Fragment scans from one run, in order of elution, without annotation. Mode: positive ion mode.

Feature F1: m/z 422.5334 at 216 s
116.9922 24
120.0121 20
125.9916 14
131.0005 100
149.0136 97
149.9469 16
164.9242 17
167.0247 49
170.0025 22
194.9689 23
209.1225 16
225.9323 20
231.9274 16
243.9533 23
245.9407 21
246.9175 18
247.9303 25
255.9216 14
262.9464 21
264.9285 24
281.0158 22
285.9542 18
312.9390 16
321.1428 20
330.1243 16
330.7412 16
331.9531 15
351.9688 28
358.9507 24
372.8983 18
376.4034 19
377.0116 74
386.0284 42
397.0328 16
413.9772 18

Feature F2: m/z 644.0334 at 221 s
87.0334 59
100.9453 54
130.9975 63
149.0054 46
184.9849 56
232.9492 54
346.3996 66
354.9825 71
409.7493 80
426.8901 54
427.7454 46
432.8839 49
450.8769 46
454.0168 100
460.5167 71
462.9577 54
493.0186 71
496.7815 44
533.9979 51
535.0249 54
548.4122 61
555.8912 46
560.9819 73
563.9917 61
576.9659 51
596.5853 59
602.9991 46
604.9710 46
605.0662 76
617.9712 68
622.0189 56
623.0449 59
640.9604 68
641.0090 66
641.5327 66
641.6630 83

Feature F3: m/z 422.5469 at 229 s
98.9688 15
112.9941 13
115.0368 15
120.9979 15
127.0732 18
131.0016 22
146.0520 13
149.0116 100
164.8609 18
167.0247 31
206.9720 17
212.9200 21
229.9190 16
243.9376 15
247.9315 13
247.9575 16
247.9933 12
271.0016 20
287.9520 33
293.0574 16
293.9431 18
306.9399 13
326.8984 13
328.7069 16
329.9651 15
360.9880 22
367.1251 15
372.2675 16
376.2126 17
377.0226 35
382.9969 15
386.8602 12
387.2426 16
395.9703 12
403.0336 12
411.9889 23

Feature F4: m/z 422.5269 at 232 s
95.0161 25
98.9736 20
131.0019 75
149.0103 79
152.0090 23
168.9951 17
180.0997 22
195.9038 32
205.9297 29
224.9795 16
246.9757 17
247.9306 30
254.9263 33
274.9309 23
277.1292 24
283.1637 16
317.1358 20
317.2037 16
328.0021 23
331.2086 17
331.9542 19
332.9408 20
337.0187 32
353.9634 18
364.9532 21
365.1150 22
370.9808 29
375.9945 16
376.4066 28
376.7484 24
377.0168 100
381.3492 16
386.0218 33
397.0081 16
403.1029 15
415.9737 25

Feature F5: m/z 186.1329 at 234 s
75.0253 8
85.0642 10
89.0405 16
121.0718 8
139.0282 10
141.0043 5
145.1044 22
151.0085 9
163.1156 100
168.9372 13
169.1190 7
172.9526 7
181.1028 9
181.1254 41
181.9510 8
186.1340 13

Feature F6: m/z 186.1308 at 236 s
75.0269 6
84.1178 9
84.9600 5
94.0717 6
100.9858 6
107.0498 4
110.8717 5
110.9019 4
127.0953 6
145.1080 5
148.9720 7
149.0066 6
149.9648 4
161.9684 7
163.1138 100
164.0735 7
164.1122 11
165.0873 5
165.1084 7
172.9482 8
181.1259 36
181.9539 6
182.1044 5
186.1316 21

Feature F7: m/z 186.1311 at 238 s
94.0155 8
95.0193 3
110.0581 5
121.0685 3
125.9665 7
127.0908 19
145.1060 5
161.0939 5
161.9706 5
163.0049 5
163.1151 100
163.9065 3
163.9373 3
164.1148 15
171.1066 5
172.0860 5
179.9551 3
181.0973 4
181.1244 43
181.9451 4
186.1314 30

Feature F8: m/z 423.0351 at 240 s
131.0027 100
142.9995 32
145.0195 40
149.0083 57
164.9807 23
167.0240 26
178.9510 23
180.8895 29
189.2172 30
197.9973 43
199.9737 32
225.0359 34
227.9254 23
233.9467 24
242.9250 23
243.9523 46
245.9263 29
247.9392 68
269.0326 24
274.9081 24
282.9296 38
288.0140 23
298.2094 25
321.8404 24
329.8787 31
347.9684 23
349.9702 25
370.8818 34
376.9631 25
377.0167 31
386.0279 55
397.9671 28
398.2288 27
405.1924 30
420.8860 37
421.1049 49

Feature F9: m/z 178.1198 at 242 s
86.9755 4
91.0550 5
117.9319 5
119.0499 20
120.0506 8
131.0026 12
149.0086 18
159.0588 5
167.0232 28
178.1236 100

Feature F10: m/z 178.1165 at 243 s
91.0546 38
119.0483 33
120.9401 27
130.9990 33
135.1246 24
149.0111 100
155.9740 27
167.0244 61
168.0249 36

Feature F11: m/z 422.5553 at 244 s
131.0009 49
149.0110 100
150.9605 27
161.0158 20
167.0236 78
173.1206 34
175.1262 20
183.9691 25
187.0237 20
192.9556 23
203.0072 24
223.0362 27
223.9312 31
226.9599 45
246.9349 41
247.9295 39
253.0887 27
257.9539 25
265.9472 24
266.9173 24
270.9238 21
291.0365 22
292.9344 25
305.1541 24
310.9568 25
321.9739 25
326.9658 24
328.9928 27
336.1753 26
352.9342 22
376.4633 30
377.0121 36
378.0071 27
386.0279 65
396.9369 22
413.2238 26

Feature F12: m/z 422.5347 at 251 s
110.0691 21
112.9923 25
118.9986 25
119.0878 22
131.0003 50
149.0131 40
151.9509 22
167.0251 78
175.1370 26
176.1038 23
186.1138 30
198.1519 24
223.0500 24
224.9054 32
245.9470 26
267.9349 18
269.9348 23
285.1641 45
287.9508 40
288.9335 20
291.2148 25
313.9388 22
345.1936 21
348.7205 23
348.9151 24
353.8432 28
362.9739 34
375.1383 23
376.4598 25
377.0114 100
384.9251 29
386.0163 42
386.0467 44
394.0059 23
397.0290 69
413.9710 23

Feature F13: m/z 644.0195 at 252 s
95.0483 78
116.9190 55
138.9139 43
141.0925 60
151.0311 75
166.9763 60
168.9595 100
183.1088 50
208.0485 90
219.0558 70
226.9690 70
241.9404 40
245.9365 85
293.0661 63
304.8372 63
331.9575 47
337.0821 100
371.0054 70
375.3017 70
408.2212 40
419.8684 47
432.9501 65
451.1599 60
538.0574 70
547.8815 70
549.9426 47
555.9977 45
559.0123 45
580.0071 45
602.0249 45
625.0154 47
641.4611 63

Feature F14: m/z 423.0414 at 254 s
86.9746 25
104.9860 32
131.0055 23
131.0884 22
136.9312 25
149.0134 100
156.0681 40
167.0232 38
168.0343 29
171.9588 30
191.9454 32
215.9656 33
247.9382 27
254.9796 30
265.9410 34
270.9260 29
276.9859 26
280.0987 30
286.9299 25
287.9465 27
334.9358 26
349.0140 30
356.7849 31
358.9340 22
370.2374 23
372.9736 27
376.4459 26
376.9824 34
377.0161 92
380.8241 26
385.4475 36
386.0134 38
393.9847 28
399.7823 22
421.1131 23
421.2560 23

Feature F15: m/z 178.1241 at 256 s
119.0467 21
130.9987 4
167.0101 6
168.0209 3
178.1229 100

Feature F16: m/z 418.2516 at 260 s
136.0071 20
169.0016 19
191.9588 18
192.8822 20
248.9151 22
278.9681 29
301.1327 28
320.0667 34
328.1607 25
335.0040 29
351.1474 18
367.0732 23
371.2410 41
372.2433 25
379.0105 20
380.7293 25
393.9336 15
400.2323 25
403.8875 35
418.2476 100

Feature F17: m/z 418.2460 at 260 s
133.1006 55
177.0003 69
178.1313 79
194.9421 57
211.9715 71
225.9928 48
231.1441 62
232.9266 48
244.9856 71
260.2035 81
285.9659 71
303.1841 57
304.1036 67
314.2112 62
329.1856 71
337.9548 52
350.4146 100
357.1517 57
371.0150 60
371.2157 60
371.2485 38
389.2232 40
391.1136 74
399.2516 81

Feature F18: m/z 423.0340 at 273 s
130.9999 45
131.0863 23
149.0114 100
151.0089 16
152.0040 25
167.0246 33
205.1050 24
225.9301 18
229.9247 74
245.9402 31
249.9484 26
250.9078 20
251.9354 25
275.8553 37
289.9435 19
291.8995 32
293.0712 33
307.9480 18
313.9069 24
314.9374 23
331.9548 19
332.9422 30
333.9446 18
335.9604 22
347.9167 20
370.0008 18
377.0145 35
384.2460 26
385.1332 28
386.0265 73
389.0536 19
393.9681 63
397.0305 37
413.9764 39
414.8409 20
417.9743 19

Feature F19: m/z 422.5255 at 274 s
86.9732 37
112.9637 29
112.9917 29
131.0039 57
167.0238 100
201.0904 38
206.0116 32
225.0451 52
246.1924 32
247.9366 86
250.8950 42
255.2430 35
270.8765 40
304.1709 57
309.9080 40
310.9938 35
319.0588 48
329.9550 32
329.9913 28
333.9584 43
349.0128 40
351.9637 40
375.9373 28
376.6775 49
376.8084 29
376.8631 37
376.9001 34
377.0154 88
377.0567 31
377.3463 29
378.0620 45
379.8554 31
385.4120 69
386.0280 38
392.9839 32
393.9835 31

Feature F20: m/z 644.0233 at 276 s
119.0001 76
164.9866 47
168.9981 58
188.9583 45
203.1170 84
232.9215 82
250.8934 55
252.9635 61
268.0536 95
300.9898 61
303.1482 74
311.9272 47
338.9531 71
351.9188 63
390.9316 58
395.9961 61
411.7534 66
450.8051 66
470.9936 58
479.9931 55
486.2667 74
493.1864 61
508.9682 50
537.9647 53
554.7576 63
565.5856 50
582.0101 89
583.7828 76
599.9526 53
602.0347 53
602.8210 47
602.9167 50
616.0206 100
619.0445 55
621.0124 74
642.0093 61

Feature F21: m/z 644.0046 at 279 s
149.0103 8
162.9683 6
227.1122 7
262.8717 8
267.0537 10
275.8506 6
286.0606 6
493.0269 7
549.8810 7
557.0436 8
561.9958 6
581.9973 8
597.0632 7
601.0386 7
602.9564 5
606.9962 10
622.0234 10
623.0288 10
642.2593 7
642.4832 6
644.0134 100

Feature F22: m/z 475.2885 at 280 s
99.0598 8
164.9858 11
199.0335 8
200.9823 6
253.0165 8
255.1281 5
260.9925 6
263.0097 10
270.9848 13
280.9760 14
282.9005 8
282.9309 6
299.8109 5
314.9481 7
330.8910 5
339.1259 11
346.0583 9
355.2157 7
357.0657 6
363.1416 9
373.9647 5
405.0659 9
410.9540 6
418.9013 6
421.9828 18
423.8651 9
427.1807 6
428.8399 6
432.1302 9
440.9639 14
451.2776 14
459.9414 5
473.3116 7
475.2910 100

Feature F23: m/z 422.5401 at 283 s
112.9883 35
129.9759 38
131.0017 88
149.0146 100
164.1158 29
167.0207 82
168.0282 23
209.0646 34
212.0479 21
212.9092 57
223.0488 30
224.9543 22
228.2059 36
256.9435 31
258.8740 27
258.9814 30
262.8954 35
263.9462 23
269.9377 38
271.9337 27
286.9494 25
290.9340 34
304.9055 27
317.9969 36
322.8825 27
332.9432 23
351.9715 27
375.9032 39
376.6801 55
377.0174 77
392.0055 31
396.2438 27
397.8152 25
397.9409 35
398.0279 27
403.0201 36

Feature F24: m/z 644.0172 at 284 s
123.0717 9
199.1435 7
289.8985 5
316.0009 5
330.9110 5
361.6669 7
398.0400 7
430.3676 5
461.7882 6
469.1746 6
482.8743 4
499.2308 9
512.9749 4
515.2066 5
516.8969 6
522.5792 8
527.1273 6
532.9903 5
535.4767 7
547.5699 6
554.0131 5
578.0389 6
579.0306 5
598.9778 5
618.9595 4
619.0520 7
624.9886 5
640.9114 7
641.5842 7
642.3101 7
644.0089 100

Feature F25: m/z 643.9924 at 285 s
149.0125 83
166.9767 30
210.0334 38
225.0132 41
268.9670 38
275.0597 51
341.8194 100
352.9966 32
376.1040 70
394.9460 45
398.8779 43
406.0262 32
429.2550 34
446.9845 68
518.9666 40
548.9316 41
553.1300 32
570.6848 53
580.0420 41
580.4894 41
592.1530 77
593.0065 41
601.0004 45
601.9958 32
607.7252 40
627.2068 38
642.3382 43

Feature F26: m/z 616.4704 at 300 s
117.0936 21
125.9918 20
191.9599 25
206.9685 21
210.9179 23
212.9141 33
225.9307 22
227.9287 30
228.9068 27
229.9211 28
241.9420 23
243.9424 45
245.9362 100
246.9190 55
247.9321 26
250.9137 22
265.9472 32
266.9300 30
269.9363 29
287.9522 41
289.9411 32
290.9302 33
309.9474 23
311.9446 38
329.9550 22
331.9532 74
333.9491 26
351.9577 21
352.9462 21
391.9771 25
393.9753 30
413.9791 73
455.9860 26
475.9892 40
477.9947 44
540.0026 56

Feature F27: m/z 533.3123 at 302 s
80.9510 100
123.0764 89
132.0672 74
169.0142 57
233.9651 60
252.9229 74
253.0682 63
302.9317 89
309.9890 63
396.8480 46
423.1869 54
443.1792 54
460.8062 60
466.4188 83
473.4293 66
478.7645 74
487.3254 89
491.4987 57
516.9362 51
530.3953 51

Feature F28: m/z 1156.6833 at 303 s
153.0238 9
201.1093 10
212.1647 25
214.0751 11
225.1348 14
240.1383 12
258.1437 19
327.1755 14
338.2101 18
342.2038 10
345.1321 9
407.2368 10
419.2529 11
425.2427 32
426.2423 11
443.2474 28
488.2755 20
489.2664 10
500.9905 9
538.3222 33
539.3255 16
556.3260 27
601.3608 19
602.3551 9
669.4390 9
731.2335 10
802.4942 10
859.4606 13
908.4877 9
926.5230 20
945.5233 23
946.5161 11
977.0004 10
1090.6061 9
1138.6813 12
1156.6840 100

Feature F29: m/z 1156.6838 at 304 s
81.0317 6
185.1323 6
185.1786 9
189.0963 6
214.0812 11
230.9045 6
232.0889 10
257.1555 6
266.1455 6
338.2031 9
347.9145 7
388.2211 6
407.2280 11
415.2798 6
425.2470 27
426.2478 9
440.2298 6
443.2491 17
444.2550 9
488.2740 8
510.2838 7
538.3274 14
556.3388 14
557.3173 7
602.3598 11
661.3188 6
669.4228 16
670.4230 12
752.4739 9
859.4691 6
859.5134 7
910.5239 6
945.5236 15
946.5294 24
1030.9088 6
1156.6840 100

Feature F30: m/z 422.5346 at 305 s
131.0011 42
134.9966 39
149.0162 61
162.9885 19
167.0266 23
174.9741 18
177.0553 19
226.9808 19
227.9623 24
245.9371 23
248.9094 20
250.9272 18
253.9633 19
269.9361 14
334.9566 29
376.2472 15
377.0161 100
386.0156 32
392.1514 18
395.2903 27
397.0270 32
420.1766 31

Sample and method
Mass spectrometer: maXis
Study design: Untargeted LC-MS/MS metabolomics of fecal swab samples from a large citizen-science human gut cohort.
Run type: blank
Dataset: AmericanGut3K dataset
Repository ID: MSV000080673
